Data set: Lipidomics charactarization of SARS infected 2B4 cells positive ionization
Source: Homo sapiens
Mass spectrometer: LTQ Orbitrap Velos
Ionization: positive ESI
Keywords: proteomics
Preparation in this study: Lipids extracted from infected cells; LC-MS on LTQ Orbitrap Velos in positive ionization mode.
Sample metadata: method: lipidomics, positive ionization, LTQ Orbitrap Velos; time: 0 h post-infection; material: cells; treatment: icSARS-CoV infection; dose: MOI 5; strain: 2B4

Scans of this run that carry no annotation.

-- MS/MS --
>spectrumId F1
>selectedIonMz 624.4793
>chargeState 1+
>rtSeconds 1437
(140.9759,39)
(237.0717,33)
(281.1000,283)
(314.2396,31)
(332.2833,45)
(337.1652,1000)
(338.1790,61)
(414.2176,49)
(606.4073,43)

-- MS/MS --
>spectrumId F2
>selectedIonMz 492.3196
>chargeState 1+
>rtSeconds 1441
(320.3002,38)
(338.3218,296)
(436.2319,91)
(449.2773,30)
(474.3092,1000)
(475.2914,192)

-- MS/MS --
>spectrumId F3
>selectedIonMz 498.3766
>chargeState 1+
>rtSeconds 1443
(270.1763,42)
(288.1134,84)
(298.2690,463)
(316.2876,31)
(441.2401,59)
(442.2491,124)
(479.4046,56)
(480.3673,957)
(481.3632,98)
(498.3715,1000)

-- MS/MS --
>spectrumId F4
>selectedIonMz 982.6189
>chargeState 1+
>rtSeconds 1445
(671.4471,61)
(797.3584,31)
(835.4731,359)
(853.4476,1000)
(891.5244,336)
(909.5048,466)
(947.5633,81)
(964.6746,41)
(965.6701,79)

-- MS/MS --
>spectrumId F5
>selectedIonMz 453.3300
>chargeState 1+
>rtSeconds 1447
(195.0966,96)
(311.2030,33)
(340.1998,35)
(341.1896,144)
(353.2182,37)
(367.2625,1000)
(369.2535,40)
(397.2491,316)
(415.2972,31)
(435.3326,91)

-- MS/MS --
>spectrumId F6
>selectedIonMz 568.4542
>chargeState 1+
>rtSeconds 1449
(149.0561,31)
(151.0898,20)
(167.0609,104)
(195.0606,309)
(237.0580,26)
(281.1221,530)
(284.2394,20)
(298.2685,58)
(314.2551,25)
(332.2674,91)
(358.1620,239)
(498.3952,19)
(512.2862,29)
(520.5156,41)
(524.4245,33)
(550.4293,148)
(551.4583,324)
(568.4618,1000)

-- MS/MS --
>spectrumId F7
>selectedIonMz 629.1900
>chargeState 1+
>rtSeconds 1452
(171.1365,58)
(223.0057,67)
(224.0992,65)
(341.2553,1000)
(342.2633,847)
(343.2690,161)
(345.2369,139)
(355.0399,60)
(356.0488,65)
(371.0596,180)
(372.0639,256)
(446.0827,110)
(573.3748,109)
(593.6425,98)
(594.3096,125)
(610.5615,200)
(611.4336,451)
(612.3351,167)

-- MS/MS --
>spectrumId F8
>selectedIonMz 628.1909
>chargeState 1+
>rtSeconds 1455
(171.0539,36)
(203.1125,42)
(223.0414,91)
(269.2484,68)
(339.2910,34)
(341.2889,1000)
(342.2773,298)
(343.2241,32)
(355.0363,53)
(371.0500,255)
(445.1011,87)
(593.2292,90)
(609.6573,39)
(610.5005,87)
(611.4460,76)

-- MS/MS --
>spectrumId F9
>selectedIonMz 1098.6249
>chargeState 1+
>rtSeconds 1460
(289.1491,132)
(493.2528,30)
(549.3712,378)
(573.3481,87)
(741.3569,53)
(777.3986,59)
(793.4152,98)
(833.4610,1000)
(857.4570,406)
(909.4533,88)
(965.6044,40)
(983.5214,91)
(1081.6901,70)

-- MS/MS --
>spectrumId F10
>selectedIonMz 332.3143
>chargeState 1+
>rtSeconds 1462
(86.1216,41)
(118.0775,32)
(122.0453,1000)
(233.1346,33)
(261.1487,36)
(270.2842,59)
(274.2304,35)
(275.2173,39)
(276.1259,82)
(284.2752,780)
(288.2191,60)
(290.2164,35)
(296.2650,63)
(297.2721,74)
(313.3077,65)
(314.2721,772)
(315.2220,130)

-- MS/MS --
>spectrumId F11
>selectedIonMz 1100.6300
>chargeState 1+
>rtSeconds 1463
(289.1740,98)
(290.1441,98)
(549.4150,110)
(550.3028,264)
(551.3539,165)
(574.4374,49)
(795.4948,96)
(833.4756,91)
(834.4554,577)
(835.4779,1000)
(858.5127,203)
(859.4759,416)
(911.5344,128)
(967.4907,45)
(984.6044,45)
(985.6531,144)
(1082.7042,61)
(1083.5221,136)

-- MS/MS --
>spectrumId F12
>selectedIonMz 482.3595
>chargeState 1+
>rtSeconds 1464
(259.1380,74)
(270.2687,105)
(300.1566,31)
(341.3011,85)
(370.1986,31)
(409.2715,102)
(426.2792,124)
(464.3830,666)
(465.3467,1000)

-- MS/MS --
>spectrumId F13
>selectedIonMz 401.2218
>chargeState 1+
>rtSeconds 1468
(345.1308,1000)
(345.7341,49)
(383.2763,71)

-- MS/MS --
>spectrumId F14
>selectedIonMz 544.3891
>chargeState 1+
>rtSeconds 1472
(184.0209,269)
(316.3678,104)
(332.3425,126)
(383.1555,217)
(401.2035,162)
(414.2895,128)
(457.3553,119)
(485.2535,247)
(487.5699,176)
(488.2983,805)
(497.3883,84)
(498.3524,92)
(509.1473,624)
(525.7444,174)
(526.3993,1000)
(527.3489,681)
(535.3254,121)
(544.3916,490)

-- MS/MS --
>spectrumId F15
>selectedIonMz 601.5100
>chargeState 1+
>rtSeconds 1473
(203.1427,39)
(204.1303,31)
(269.1988,47)
(270.2114,75)
(271.2163,45)
(313.2675,536)
(314.2620,1000)
(315.2583,570)
(583.3967,37)

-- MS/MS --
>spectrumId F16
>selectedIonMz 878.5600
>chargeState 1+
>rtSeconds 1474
(184.0502,62)
(286.9433,107)
(510.3874,284)
(594.4079,130)
(599.5577,70)
(618.6166,67)
(621.5618,179)
(693.5077,119)
(712.4959,146)
(749.5439,132)
(790.5546,105)
(819.1595,100)
(822.5790,77)
(842.6581,148)
(843.5836,92)
(844.5092,86)
(860.5620,1000)
(861.5410,296)

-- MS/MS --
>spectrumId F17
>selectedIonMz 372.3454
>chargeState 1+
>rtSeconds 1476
(129.0513,400)
(270.2440,1000)
(271.0482,32)
(283.2241,708)
(316.2116,46)
(354.2831,40)
(356.0498,62)

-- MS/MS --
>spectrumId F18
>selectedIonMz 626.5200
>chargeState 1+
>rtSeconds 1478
(203.1181,50)
(269.1876,71)
(270.1705,57)
(313.2463,45)
(339.2721,1000)
(340.2749,933)
(626.5135,72)

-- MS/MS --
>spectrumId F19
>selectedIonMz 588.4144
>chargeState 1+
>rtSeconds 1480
(132.0779,1000)
(392.2771,57)
(532.2986,75)
(544.4346,33)
(553.3417,46)
(570.4121,137)
(571.3508,250)

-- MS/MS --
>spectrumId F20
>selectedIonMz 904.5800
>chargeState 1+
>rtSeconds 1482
(286.9323,295)
(287.9985,34)
(341.2481,65)
(799.6686,32)
(843.6542,41)
(844.6586,160)
(848.5818,54)
(868.5592,46)
(869.6431,32)
(886.5662,333)
(887.6470,1000)

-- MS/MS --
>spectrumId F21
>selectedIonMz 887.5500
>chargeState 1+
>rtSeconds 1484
(625.5145,178)
(626.5297,257)
(627.5409,1000)
(869.5576,192)
(870.4501,44)

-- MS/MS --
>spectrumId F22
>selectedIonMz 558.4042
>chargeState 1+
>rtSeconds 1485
(102.1273,1000)
(109.9683,37)
(132.9649,39)
(190.9910,40)
(237.2271,41)
(270.2779,424)
(271.2806,115)
(283.2639,39)
(288.2873,64)
(298.3084,95)
(332.3164,47)
(351.2023,64)
(358.3321,36)
(387.1805,56)
(445.8192,39)
(497.9539,41)

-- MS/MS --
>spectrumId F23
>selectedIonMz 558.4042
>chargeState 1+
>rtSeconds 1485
(270.2580,260)
(271.1857,121)
(288.2749,170)
(298.2972,187)
(299.1762,293)
(316.3057,96)
(332.2986,111)
(417.2656,322)
(469.2801,296)
(485.3972,261)
(502.3944,503)
(512.4152,158)
(515.4800,144)
(520.3995,110)
(522.2860,461)
(540.3564,1000)
(541.3480,510)
(549.7114,192)

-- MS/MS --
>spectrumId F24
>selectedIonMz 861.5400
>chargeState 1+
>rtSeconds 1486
(184.0559,60)
(314.2584,50)
(343.2928,42)
(508.4367,67)
(509.4379,96)
(523.1669,60)
(537.2866,42)
(599.5087,230)
(600.5247,329)
(601.4992,885)
(676.6112,115)
(720.6127,46)
(774.5528,41)
(801.7512,56)
(807.5659,50)
(825.6040,143)
(843.5571,1000)
(844.5632,153)

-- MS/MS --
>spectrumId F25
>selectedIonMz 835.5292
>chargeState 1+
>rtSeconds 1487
(163.1098,33)
(184.0725,1000)
(185.0757,141)
(207.9968,65)
(219.1738,61)
(339.2872,48)
(362.2262,31)
(530.3117,36)
(556.7506,31)
(650.5173,141)
(748.4862,50)

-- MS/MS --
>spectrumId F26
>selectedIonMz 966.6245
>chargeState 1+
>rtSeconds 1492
(259.0710,330)
(527.2651,287)
(545.3015,335)
(639.4498,341)
(725.3886,251)
(747.4869,234)
(763.4768,476)
(781.5193,513)
(785.4572,598)
(803.5094,558)
(819.5212,930)
(837.4368,743)
(841.5625,1000)
(859.5803,423)
(875.5208,473)
(897.7070,949)
(915.5747,225)
(931.6814,883)

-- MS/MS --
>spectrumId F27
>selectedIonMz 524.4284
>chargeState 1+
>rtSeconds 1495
(184.0305,35)
(195.0740,27)
(270.2407,344)
(271.2077,29)
(281.1375,39)
(342.1902,95)
(506.4117,685)
(507.4385,224)
(524.4362,1000)

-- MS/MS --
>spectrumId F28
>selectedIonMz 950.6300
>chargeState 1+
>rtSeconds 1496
(364.2221,54)
(475.3347,44)
(599.4640,48)
(689.5197,60)
(690.5515,174)
(708.4073,49)
(709.3760,78)
(764.3615,55)
(765.4623,122)
(803.5245,177)
(821.5063,367)
(859.5406,106)
(890.7018,293)
(897.6960,65)
(915.6774,192)
(920.7544,74)
(932.5997,434)
(933.7349,1000)

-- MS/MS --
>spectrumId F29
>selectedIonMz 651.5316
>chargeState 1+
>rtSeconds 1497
(159.0790,277)
(171.0376,257)
(185.0969,230)
(199.0958,229)
(201.2014,213)
(213.0994,264)
(265.1972,542)
(295.1909,215)
(313.2337,207)
(321.2147,261)
(339.2535,820)
(341.2812,319)
(365.2639,288)
(369.2279,689)
(595.3705,453)
(633.5105,473)
(634.4342,359)
(651.5386,1000)

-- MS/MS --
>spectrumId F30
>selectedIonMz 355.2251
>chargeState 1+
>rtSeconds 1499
(229.0906,96)
(239.1967,115)
(243.1854,90)
(257.2699,105)
(266.9988,450)
(281.2370,110)
(285.0848,151)
(295.1754,118)
(297.2000,85)
(298.1637,108)
(299.1538,1000)
(311.2172,182)
(313.2469,107)
(319.1919,148)
(326.3534,99)
(327.2872,370)
(337.2352,946)
(338.2607,121)

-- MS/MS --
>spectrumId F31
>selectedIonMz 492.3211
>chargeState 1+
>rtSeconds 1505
(163.1110,148)
(177.0904,170)
(249.1477,186)
(270.2776,1000)
(310.2000,91)
(320.3292,565)
(323.1293,163)
(324.1300,114)
(324.2164,166)
(338.3401,282)
(342.2997,117)
(378.1886,183)
(379.1929,676)
(380.1956,787)
(418.2207,112)
(436.2633,192)
(474.3278,93)
(492.3180,252)

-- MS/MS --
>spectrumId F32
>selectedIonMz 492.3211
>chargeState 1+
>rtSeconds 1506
(270.3154,63)
(324.2267,32)
(338.3155,63)
(379.1732,40)
(380.1947,65)
(434.3052,36)
(435.2390,314)
(436.2315,1000)
(474.3462,421)
(475.2733,734)
(475.9484,31)

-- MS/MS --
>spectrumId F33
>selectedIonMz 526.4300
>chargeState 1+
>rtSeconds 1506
(195.1377,161)
(196.1410,111)
(270.2787,310)
(271.2820,378)
(272.2852,41)
(281.1741,52)
(282.1778,55)
(342.2268,25)
(343.2305,37)
(507.4233,601)
(508.4264,158)
(526.4365,1000)

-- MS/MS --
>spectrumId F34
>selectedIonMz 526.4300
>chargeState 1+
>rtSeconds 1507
(270.2751,158)
(271.2751,203)
(507.4761,1000)
(508.4382,190)

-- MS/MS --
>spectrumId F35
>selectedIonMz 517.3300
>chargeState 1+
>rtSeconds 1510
(291.0756,66)
(292.0798,107)
(293.0823,89)
(347.1392,128)
(348.1421,463)
(349.1448,456)
(403.2018,81)
(404.2045,538)
(405.2077,1000)
(461.2707,116)

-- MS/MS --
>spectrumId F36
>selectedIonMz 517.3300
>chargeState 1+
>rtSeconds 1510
(404.1996,70)
(405.1841,41)
(459.3207,147)
(460.2707,1000)
(461.1984,672)
(461.8532,34)

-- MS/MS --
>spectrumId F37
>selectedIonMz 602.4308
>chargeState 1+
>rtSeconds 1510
(163.0940,260)
(239.1808,242)
(263.2125,328)
(265.2052,795)
(266.2491,230)
(290.2279,221)
(319.2166,450)
(320.2544,245)
(321.3094,267)
(339.2365,304)
(341.3336,317)
(345.3171,674)
(346.2565,1000)
(347.3301,240)
(528.4664,227)
(529.4310,352)
(547.3464,530)
(585.4110,676)

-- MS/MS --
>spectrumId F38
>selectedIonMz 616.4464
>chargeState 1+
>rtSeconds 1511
(298.2437,176)
(327.2149,119)
(328.3519,224)
(329.2926,162)
(341.2527,141)
(342.3667,90)
(453.3942,114)
(515.3372,247)
(556.4064,117)
(560.2913,247)
(573.4274,98)
(580.5074,260)
(581.4624,294)
(586.2841,82)
(597.7919,372)
(598.4500,1000)
(599.4286,562)
(607.4971,933)

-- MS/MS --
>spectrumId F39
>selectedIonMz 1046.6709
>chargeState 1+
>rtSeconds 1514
(325.2404,240)
(643.4684,453)
(763.3885,375)
(788.5648,257)
(816.3821,398)
(843.4094,965)
(892.4792,369)
(910.7122,471)
(984.2946,316)
(990.6443,555)
(991.6833,606)
(992.6766,504)
(1002.4562,252)
(1003.0673,289)
(1010.8934,390)
(1012.8858,445)
(1028.9126,1000)
(1029.7994,379)

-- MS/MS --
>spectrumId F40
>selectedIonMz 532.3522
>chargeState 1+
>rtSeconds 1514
(391.2596,95)
(420.2386,54)
(473.3048,58)
(474.3768,93)
(475.2758,193)
(476.2527,1000)
(477.2158,67)
(486.3758,41)
(497.4058,73)
(513.4473,39)
(514.3846,205)
(515.3690,185)

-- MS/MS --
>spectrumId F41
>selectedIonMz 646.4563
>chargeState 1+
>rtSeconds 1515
(132.1601,768)
(184.0692,132)
(335.6984,89)
(419.3697,123)
(424.2327,94)
(437.4496,180)
(483.4535,130)
(503.2961,95)
(505.3906,160)
(548.2713,129)
(590.3645,1000)
(591.3477,98)
(600.4299,136)
(602.2971,105)
(610.2874,88)
(611.1160,477)
(628.4153,855)
(629.4568,754)

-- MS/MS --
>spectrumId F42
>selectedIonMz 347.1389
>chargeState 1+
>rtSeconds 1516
(197.0354,198)
(215.0460,46)
(291.0770,1000)
(347.1393,391)

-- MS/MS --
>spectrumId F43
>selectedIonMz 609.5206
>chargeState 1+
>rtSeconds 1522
(141.0228,132)
(155.0342,157)
(168.9947,144)
(225.1447,324)
(263.2381,199)
(265.0609,129)
(281.1848,1000)
(285.0838,123)
(293.1935,192)
(321.1363,338)
(322.1613,233)
(354.9987,678)
(367.2583,173)
(369.2272,201)
(553.3131,445)
(573.4156,271)
(591.4816,507)
(592.3344,304)

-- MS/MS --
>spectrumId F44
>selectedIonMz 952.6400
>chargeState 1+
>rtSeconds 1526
(709.3841,30)
(710.3900,110)
(711.3648,142)
(748.4158,46)
(749.5176,101)
(765.4174,55)
(766.4374,353)
(767.4140,640)
(804.4719,96)
(805.4789,315)
(821.5803,32)
(822.5034,378)
(823.4740,1000)
(861.5684,99)
(878.6151,31)
(879.5048,139)
(917.6906,139)

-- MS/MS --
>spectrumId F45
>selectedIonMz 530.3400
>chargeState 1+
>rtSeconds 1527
(389.2530,117)
(473.2939,299)
(474.2807,565)
(475.2424,181)
(511.3666,53)
(512.3720,169)
(513.3264,1000)

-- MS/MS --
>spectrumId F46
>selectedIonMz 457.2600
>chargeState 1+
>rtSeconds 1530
(101.0228,130)
(217.0847,70)
(233.1523,65)
(245.1157,85)
(270.2779,61)
(273.1471,258)
(285.1101,44)
(298.3097,42)
(299.1257,42)
(301.1783,445)
(327.1212,103)
(341.1735,130)
(345.1595,519)
(355.1894,91)
(357.2403,527)
(383.1828,522)
(401.2222,1000)
(439.2465,55)

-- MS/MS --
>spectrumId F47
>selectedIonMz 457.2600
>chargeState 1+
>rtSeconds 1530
(301.1537,124)
(345.1129,54)
(357.2151,509)
(373.1849,30)
(383.1661,42)
(397.2845,41)
(401.1854,1000)
(401.8144,35)
(439.2028,398)

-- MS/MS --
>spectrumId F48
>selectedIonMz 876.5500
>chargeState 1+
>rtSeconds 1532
(184.0393,54)
(524.4745,73)
(577.5519,65)
(594.6805,72)
(601.5336,176)
(603.5084,101)
(614.6608,59)
(616.5728,104)
(691.6459,244)
(775.5062,79)
(789.6136,97)
(816.8338,100)
(820.5838,174)
(822.6384,56)
(840.5888,229)
(841.5763,230)
(858.5967,1000)
(859.6380,313)

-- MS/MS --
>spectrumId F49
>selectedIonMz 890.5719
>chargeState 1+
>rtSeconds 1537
(282.9387,144)
(286.8430,161)
(505.3044,152)
(506.2474,151)
(548.4825,73)
(609.5340,246)
(630.5853,85)
(631.5446,264)
(649.5532,59)
(705.5336,126)
(799.5283,72)
(817.5728,125)
(834.5703,107)
(854.6162,178)
(855.6563,76)
(861.6659,61)
(872.5872,1000)
(873.5909,160)

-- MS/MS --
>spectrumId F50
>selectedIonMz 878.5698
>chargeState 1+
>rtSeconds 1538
(184.0399,180)
(550.4195,79)
(568.4021,899)
(594.4847,92)
(610.4467,87)
(618.5353,87)
(640.4438,79)
(693.5128,75)
(749.4435,87)
(791.5533,113)
(818.5355,198)
(822.4307,112)
(834.7808,134)
(842.5190,171)
(843.5188,171)
(844.6753,93)
(860.5284,1000)
(861.6113,301)

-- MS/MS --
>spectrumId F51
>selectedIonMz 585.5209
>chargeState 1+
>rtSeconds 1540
(131.0164,75)
(157.0174,86)
(171.0421,93)
(203.1204,291)
(213.0686,96)
(225.1992,85)
(241.0979,114)
(269.1927,1000)
(271.1820,131)
(281.2060,241)
(287.1827,212)
(297.1031,943)
(298.1409,886)
(299.2364,204)
(343.2380,75)
(353.2774,120)
(529.2653,146)
(567.3603,160)

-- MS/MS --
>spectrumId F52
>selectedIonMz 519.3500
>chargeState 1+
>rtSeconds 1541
(331.1431,80)
(332.1477,236)
(333.1503,175)
(387.2068,196)
(388.2097,751)
(389.2129,1000)
(405.2152,34)
(406.2205,199)
(407.2235,295)
(419.2330,41)
(444.2716,257)
(445.2755,600)
(462.2826,161)
(463.2867,351)
(519.3513,135)

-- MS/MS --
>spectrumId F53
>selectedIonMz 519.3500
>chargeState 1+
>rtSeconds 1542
(406.2387,46)
(444.2990,130)
(445.3079,59)
(461.3752,151)
(462.3140,1000)
(463.2376,418)
(500.3530,74)
(501.3602,36)

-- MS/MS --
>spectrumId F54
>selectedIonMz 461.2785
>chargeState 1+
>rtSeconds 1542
(387.2087,241)
(405.2412,1000)
(443.2736,200)

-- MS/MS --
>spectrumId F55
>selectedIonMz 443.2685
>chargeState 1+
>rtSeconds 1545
(99.9332,47)
(152.0637,58)
(267.2210,50)
(298.3084,128)
(331.1461,312)
(350.9821,46)
(356.6859,49)
(387.2066,1000)
(399.0622,49)
(430.0324,45)
(443.2679,995)

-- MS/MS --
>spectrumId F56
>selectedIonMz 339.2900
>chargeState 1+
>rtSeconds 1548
(81.0870,115)
(95.0927,177)
(97.0977,126)
(109.0793,147)
(121.0841,171)
(123.0948,98)
(135.0941,217)
(149.1321,162)
(151.1255,73)
(163.1282,111)
(165.1491,75)
(177.1534,69)
(191.1550,69)
(247.2367,472)
(265.2390,1000)
(283.1635,467)
(303.2834,96)
(321.2775,308)

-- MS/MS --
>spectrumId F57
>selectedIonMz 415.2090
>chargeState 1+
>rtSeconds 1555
(119.0456,1000)
(126.9883,70)
(133.0271,49)
(247.0858,31)
(277.0738,78)
(279.0803,34)
(295.0745,276)
(331.2068,30)
(359.1755,41)
(397.2687,86)

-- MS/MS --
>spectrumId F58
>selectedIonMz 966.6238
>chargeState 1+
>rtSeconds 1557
(599.2853,52)
(615.3826,32)
(671.5969,41)
(699.3908,60)
(707.4379,46)
(725.4102,395)
(755.5026,59)
(763.4585,109)
(781.3773,956)
(819.5742,563)
(837.4030,1000)
(875.5496,290)
(881.5881,76)
(893.4839,306)
(931.5859,59)
(948.7173,61)
(949.6895,103)

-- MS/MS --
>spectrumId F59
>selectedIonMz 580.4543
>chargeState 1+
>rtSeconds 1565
(270.2708,1000)
(337.1901,67)
(562.4728,281)

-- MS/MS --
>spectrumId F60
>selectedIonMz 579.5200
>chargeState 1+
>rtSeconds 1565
(239.1829,96)
(240.2515,112)
(247.2412,32)
(248.1908,48)
(265.1868,161)
(266.2039,199)
(267.2125,89)
(270.2189,1000)
(321.2189,34)
(322.2358,58)
(337.1232,67)
(504.4723,38)
(505.4820,49)
(523.3383,63)
(561.3510,64)
(562.4459,350)
(579.5190,737)

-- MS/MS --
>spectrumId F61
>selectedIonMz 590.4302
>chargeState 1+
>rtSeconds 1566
(251.2161,45)
(265.3186,58)
(303.1604,196)
(313.2570,230)
(314.2936,142)
(327.2404,91)
(328.2658,43)
(419.1993,87)
(420.2563,160)
(449.3274,42)
(475.3141,151)
(476.3100,552)
(530.3870,88)
(534.3631,98)
(544.5222,56)
(555.3749,51)
(572.4740,208)
(573.4193,1000)

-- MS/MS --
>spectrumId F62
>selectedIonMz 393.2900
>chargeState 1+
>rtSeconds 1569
(113.0730,349)
(114.1023,233)
(148.9658,576)
(149.9874,500)
(150.9609,385)
(167.0415,131)
(168.0468,119)
(169.0104,100)
(261.0639,90)
(262.0701,137)
(263.0821,215)
(279.1310,187)
(280.1508,634)
(281.1454,1000)
(337.2037,961)
(349.1628,352)
(375.2766,497)
(393.2952,131)

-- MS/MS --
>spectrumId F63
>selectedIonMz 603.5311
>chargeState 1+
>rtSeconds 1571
(135.0298,64)
(149.0886,48)
(151.0821,33)
(163.0831,43)
(165.0862,32)
(247.1876,180)
(265.2057,1000)
(266.0645,47)
(303.2401,37)
(321.2170,283)
(529.4789,192)
(547.5308,38)
(585.4460,32)
(603.5386,947)

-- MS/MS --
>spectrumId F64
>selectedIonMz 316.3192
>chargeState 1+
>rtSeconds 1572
(106.0740,355)
(166.1314,40)
(188.1157,47)
(204.1457,46)
(259.1480,82)
(260.1282,339)
(261.0284,53)
(270.1914,823)
(297.2835,144)
(298.2369,1000)
(299.3212,93)

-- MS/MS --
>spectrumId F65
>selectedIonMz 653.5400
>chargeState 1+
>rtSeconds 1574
(159.0704,129)
(169.0363,127)
(171.0859,145)
(183.0672,120)
(185.0757,153)
(199.1721,124)
(201.1287,130)
(211.0762,113)
(339.2551,112)
(341.2946,818)
(342.2841,1000)
(343.2819,237)
(367.2634,153)
(368.2552,202)
(371.2776,166)
(597.3788,203)
(635.4602,200)
(653.5406,456)

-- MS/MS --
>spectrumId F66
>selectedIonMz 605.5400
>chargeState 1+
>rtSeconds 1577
(135.0611,102)
(149.0637,66)
(151.0961,61)
(163.0700,54)
(165.1027,54)
(247.1784,213)
(248.1885,164)
(249.2202,82)
(265.2024,1000)
(266.2062,821)
(267.2110,405)
(321.2521,191)
(322.2496,200)
(323.2294,104)
(530.5188,150)
(531.5126,246)
(549.4153,112)
(587.4280,161)

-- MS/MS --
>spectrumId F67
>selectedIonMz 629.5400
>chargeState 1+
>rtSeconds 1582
(203.1399,36)
(269.2028,48)
(270.1772,61)
(341.3117,639)
(342.2824,1000)
(343.2767,450)

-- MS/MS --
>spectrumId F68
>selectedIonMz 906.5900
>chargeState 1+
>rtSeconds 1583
(252.1835,102)
(535.5546,99)
(645.7046,109)
(646.6050,170)
(667.6522,195)
(721.4220,259)
(755.7260,329)
(759.5446,163)
(771.7306,106)
(777.5217,244)
(799.7814,124)
(815.6075,316)
(847.3647,103)
(870.7325,120)
(877.8652,170)
(888.6364,1000)
(889.6403,1000)
(894.7708,113)

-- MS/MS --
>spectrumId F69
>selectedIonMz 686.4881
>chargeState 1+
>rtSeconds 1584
(175.0809,85)
(193.0979,71)
(211.1088,42)
(228.1567,1000)
(347.1557,49)
(403.2097,150)
(459.2843,265)
(613.3822,51)
(669.4754,516)

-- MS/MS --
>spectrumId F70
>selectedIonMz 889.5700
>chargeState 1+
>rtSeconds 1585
(341.2664,38)
(342.2885,41)
(343.2464,43)
(344.2208,33)
(627.5304,189)
(628.5689,336)
(629.5571,1000)
(860.6705,32)
(871.5541,107)
(872.4976,46)

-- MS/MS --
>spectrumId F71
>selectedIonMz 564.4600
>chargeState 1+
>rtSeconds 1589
(270.2794,1000)
(321.2053,221)
(546.4885,476)

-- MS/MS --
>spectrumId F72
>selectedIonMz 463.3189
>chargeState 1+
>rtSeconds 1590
(197.0813,6)
(289.1824,5)
(290.2327,9)
(337.1265,18)
(341.3152,7)
(355.2102,8)
(379.2937,6)
(389.2838,11)
(390.2076,8)
(407.2365,78)
(417.3991,8)
(425.2964,24)
(427.2480,11)
(435.4334,12)
(445.3256,121)
(446.2342,21)
(448.2998,26)
(463.3217,1000)

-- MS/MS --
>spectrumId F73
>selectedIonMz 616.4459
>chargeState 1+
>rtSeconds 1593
(271.2458,69)
(298.2544,82)
(327.2713,233)
(328.2719,114)
(339.3415,74)
(341.2891,100)
(342.3045,79)
(345.3164,151)
(346.2236,62)
(359.3909,69)
(460.2580,154)
(529.4218,106)
(560.4076,148)
(570.4070,77)
(581.3162,129)
(598.3478,1000)
(599.4104,382)
(607.5332,193)

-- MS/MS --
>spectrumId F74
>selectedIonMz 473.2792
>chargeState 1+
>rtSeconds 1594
(185.1528,33)
(211.0506,64)
(305.0923,150)
(327.2278,50)
(361.1547,694)
(373.2687,74)
(417.2166,1000)
(427.3159,178)
(435.2794,66)
(473.2842,42)
